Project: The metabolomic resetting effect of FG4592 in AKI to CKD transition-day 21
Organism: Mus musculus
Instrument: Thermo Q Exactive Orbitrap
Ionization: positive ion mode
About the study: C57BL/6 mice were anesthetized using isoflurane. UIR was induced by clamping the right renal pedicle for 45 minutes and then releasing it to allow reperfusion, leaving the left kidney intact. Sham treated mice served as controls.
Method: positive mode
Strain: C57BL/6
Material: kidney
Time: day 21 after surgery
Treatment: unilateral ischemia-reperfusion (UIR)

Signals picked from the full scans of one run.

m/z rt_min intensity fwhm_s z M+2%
144.1 5.24 7.9e5 8 - -
307.1 5.24 2.6e5 6 - -
98.1 5.24 2.5e5 97 - -
160.1 5.24 2.2e5 32 - -
135.1 5.24 2.0e5 41 - -
135.0 5.24 1.7e5 44 - -
157.1 5.24 1.5e5 18 - -
205.1 5.26 2.2e6 5 - -
153.0 5.26 1.3e6 6 1 -
138.1 5.26 4.5e5 5 - -
394.1 5.26 4.4e5 17 - -
310.2 5.26 3.2e5 20 - -
185.1 5.26 2.6e5 24 - -
182.1 5.26 2.5e5 21 - -
209.1 5.26 1.9e5 9 - -
100.1 5.26 1.8e5 9 - -
171.1 5.26 1.8e5 26 - -
285.1 5.29 1.1e6 8 - -
156.1 5.29 4.6e5 24 - -
166.1 5.29 4.4e5 8 - -
160.0 5.29 3.5e5 18 - -
88.1 5.29 2.5e5 8 - -
298.1 5.31 1.1e6 6 - -
262.2 5.31 7.5e5 6 - -
136.1 5.31 6.6e5 11 - -
166.1 5.31 5.5e5 23 - -
146.1 5.31 3.5e5 12 - -
204.1 5.31 3.4e5 8 - -
153.1 5.31 2.3e5 8 - -
117.1 5.31 1.9e5 21 - -
88.1 5.34 3.8e5 54 - -
187.1 5.34 2.9e5 11 - -
133.1 5.34 2.1e5 9 - -
168.1 5.34 1.8e5 11 - -
308.1 5.36 2.1e6 14 1 -
232.1 5.36 1.4e6 6 1 -
104.1 5.36 1.2e6 39 1 -
144.1 5.36 8.8e5 12 - -
234.1 5.36 4.4e5 6 - -
221.1 5.36 3.2e5 9 - -
